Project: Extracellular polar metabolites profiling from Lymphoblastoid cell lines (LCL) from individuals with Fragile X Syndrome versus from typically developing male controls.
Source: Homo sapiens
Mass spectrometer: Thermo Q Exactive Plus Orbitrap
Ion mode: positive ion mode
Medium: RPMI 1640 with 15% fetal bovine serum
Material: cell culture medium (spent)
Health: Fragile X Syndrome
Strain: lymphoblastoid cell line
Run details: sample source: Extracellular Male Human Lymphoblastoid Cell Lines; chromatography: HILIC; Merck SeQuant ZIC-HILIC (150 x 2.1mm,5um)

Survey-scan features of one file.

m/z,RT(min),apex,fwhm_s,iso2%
878.813,0.13,2.4e4,26,-
211.180,0.15,3.2e4,6,-
213.123,0.15,3.1e4,10,-
92.037,0.18,3.8e5,42,-
74.099,0.18,8.8e4,19,-
214.180,0.18,2.8e4,7,-
551.550,0.18,2.5e4,35,-
796.606,0.18,2.1e4,9,-
207.124,0.20,3.0e4,29,-
206.025,0.20,2.7e4,10,-
113.103,0.22,4.0e4,107,-
120.102,0.22,2.7e4,32,-
388.253,0.22,2.5e4,9,-
156.175,0.22,2.2e4,10,-
344.227,0.25,3.5e4,92,-
142.159,0.25,2.7e4,28,-
343.295,0.25,2.6e4,31,-
526.476,0.25,2.6e4,12,-
194.103,0.25,2.4e4,15,-
198.124,0.27,2.9e4,13,-
369.383,0.27,2.6e4,25,-
154.159,0.27,2.5e4,10,-
224.881,0.30,3.1e4,19,-
201.160,0.30,2.8e4,39,-
179.118,0.30,2.7e4,20,-
186.112,0.30,2.5e4,55,-
155.047,0.30,2.5e4,39,-
170.081,0.30,2.3e4,16,-
311.305,0.32,2.5e4,16,-
160.133,0.32,2.4e4,22,-
127.061,0.35,3.4e4,73,-
114.104,0.37,3.9e4,18,-
95.024,0.37,2.4e4,18,-
175.131,0.39,3.1e4,18,-
319.895,0.39,2.7e4,37,-
74.099,0.42,5.2e4,18,-
710.516,0.42,2.6e4,19,-
150.077,0.42,2.2e4,12,-
133.076,0.42,1.9e4,15,-
160.109,0.44,4.6e4,16,-
170.064,0.44,3.6e4,10,-
259.201,0.44,3.1e4,7,-
220.119,0.44,2.6e4,10,-
132.149,0.44,2.6e4,7,-
152.093,0.44,2.6e4,34,-
168.066,0.44,2.6e4,22,-
93.041,0.44,2.6e4,25,-
215.158,0.44,2.4e4,16,-
155.997,0.44,2.4e4,25,-
158.081,0.44,2.3e4,12,-
140.143,0.47,3.4e4,41,-
283.175,0.47,3.3e4,76,-
88.095,0.47,2.2e4,19,-
253.923,0.49,2.9e4,37,-
172.146,0.49,2.9e4,10,-
124.041,0.49,2.8e4,47,-
150.112,0.49,2.7e4,53,-
203.121,0.49,2.7e4,25,-
232.118,0.49,2.6e4,19,-
150.027,0.49,2.5e4,15,-
163.123,0.49,2.2e4,15,-
114.104,0.52,3.5e4,18,-
76.076,0.52,3.2e4,29,-
425.446,0.52,3.0e4,96,-
174.007,0.52,2.8e4,13,-
286.237,0.52,2.2e4,10,-
240.170,0.54,3.5e4,26,-
152.143,0.54,2.9e4,16,-
131.081,0.54,2.9e4,34,-
135.092,0.54,2.9e4,25,-
168.946,0.57,3.8e4,99,-
905.833,0.57,2.0e4,9,-
117.960,0.59,2.9e4,13,-
198.185,0.59,2.6e4,19,-
231.206,0.59,2.4e4,12,-
74.072,0.59,1.9e4,15,-
164.107,0.61,3.2e4,105,-
902.814,0.61,3.1e4,16,-
113.112,0.61,2.8e4,56,-
125.090,0.61,2.7e4,22,-
180.077,0.61,2.5e4,16,-
150.991,0.61,2.3e4,15,-
145.985,0.64,3.7e4,16,-
147.065,0.64,2.2e4,26,-
259.201,0.66,2.8e4,25,-
153.113,0.66,2.5e4,85,-
149.071,0.66,2.5e4,13,-
130.154,0.69,1.0e5,41,-
311.305,0.69,2.6e4,41,-
176.143,0.69,2.2e4,12,-
101.035,0.69,2.1e4,19,-
204.124,0.71,2.8e4,114,-
130.154,0.74,9.9e4,28,-
215.154,0.74,3.4e4,13,-
144.077,0.74,3.0e4,12,-
432.279,0.74,2.5e4,18,-
133.086,0.74,2.4e4,28,-
134.096,0.74,2.2e4,15,-
130.163,0.76,8.2e4,28,-
131.165,0.76,3.7e4,26,-
130.166,0.76,3.6e4,18,-
220.119,0.76,3.5e4,34,-
250.051,0.76,3.3e4,47,-
219.174,0.76,3.1e4,26,-
161.107,0.76,2.9e4,31,-
204.223,0.76,2.6e4,31,-
207.124,0.76,2.6e4,13,-
161.165,0.78,2.5e4,19,-
203.183,0.78,2.4e4,25,-
154.134,0.78,2.3e4,20,-
227.175,0.78,2.3e4,48,-
88.051,0.78,2.2e4,42,-
285.334,0.81,2.7e4,34,-
183.088,0.81,2.4e4,39,-
114.104,0.83,2.6e4,12,-
186.149,0.83,2.5e4,12,-
112.040,0.83,2.2e4,12,-
163.086,0.83,2.1e4,18,-
140.068,0.86,3.5e4,73,-
179.118,0.86,3.2e4,26,-
174.007,0.86,3.1e4,9,-
174.131,0.86,2.5e4,18,-
132.166,0.88,5.5e4,41,-
206.025,0.88,3.5e4,13,-
130.166,0.88,2.9e4,18,-
203.121,0.88,2.8e4,22,-
96.064,0.88,2.2e4,9,-
160.097,0.91,2.7e4,28,-
116.053,0.91,2.2e4,72,-
194.092,0.91,1.9e4,7,-
274.910,0.93,4.2e4,96,-
105.070,0.93,2.1e4,19,-
156.158,0.95,4.3e4,92,-
184.169,0.95,2.6e4,42,-
492.404,0.95,2.5e4,13,-
170.081,0.95,2.4e4,20,-
388.253,0.98,2.6e4,41,-
91.095,0.98,2.6e4,12,-
526.477,0.98,2.4e4,19,-
111.075,0.98,2.3e4,22,-
211.108,0.98,2.2e4,9,-
197.128,1.00,3.6e4,25,-
132.150,1.00,3.5e4,76,-
195.113,1.00,3.4e4,61,-
214.180,1.00,3.3e4,48,-
231.207,1.00,3.0e4,13,-
117.960,1.00,2.9e4,32,-
200.128,1.00,2.5e4,34,-
88.078,1.03,7.0e4,10,-
134.117,1.03,3.3e4,63,-
196.108,1.03,3.2e4,105,-
225.123,1.03,2.9e4,67,-
126.074,1.03,2.4e4,16,-
84.064,1.03,2.3e4,28,-
369.383,1.05,3.3e4,9,-
216.124,1.05,2.6e4,18,-
436.341,1.05,2.6e4,18,-
140.037,1.08,2.9e4,22,-
551.550,1.08,2.8e4,9,-
114.104,1.08,2.6e4,15,-
152.118,1.08,2.5e4,10,-
180.077,1.08,2.2e4,18,-
197.103,1.10,2.8e4,19,-
134.096,1.10,2.7e4,13,-
163.086,1.10,2.4e4,20,-
314.268,1.10,2.2e4,20,-
93.041,1.12,2.9e4,20,-
312.362,1.12,2.3e4,23,-
198.124,1.15,3.1e4,86,-
160.983,1.15,3.0e4,15,-
185.184,1.15,2.4e4,10,-
232.169,1.17,2.6e4,12,-
182.117,1.17,2.2e4,13,-
114.104,1.20,3.4e4,16,-
215.158,1.20,3.4e4,53,-
344.075,1.20,2.6e4,47,-
147.065,1.20,2.5e4,19,-
203.183,1.20,2.4e4,32,-
178.086,1.22,2.9e4,39,-
213.123,1.22,2.3e4,12,-
187.108,1.22,2.1e4,13,-
101.035,1.22,2.0e4,16,-
131.081,1.25,3.1e4,57,-
170.129,1.25,2.3e4,50,-
211.108,1.25,2.2e4,23,-
230.175,1.25,1.9e4,22,-
253.923,1.27,2.8e4,22,-
168.065,1.27,2.7e4,45,-
878.813,1.27,2.6e4,10,-
170.081,1.27,2.3e4,22,-
174.131,1.30,3.0e4,39,-
327.300,1.30,2.8e4,35,-
311.305,1.30,2.8e4,12,-
240.170,1.30,2.8e4,67,-
161.165,1.30,2.4e4,16,-
188.129,1.32,3.0e4,99,-
152.093,1.32,2.8e4,26,-
154.053,1.32,2.7e4,38,-
149.096,1.32,2.5e4,42,-
163.123,1.32,2.4e4,12,-
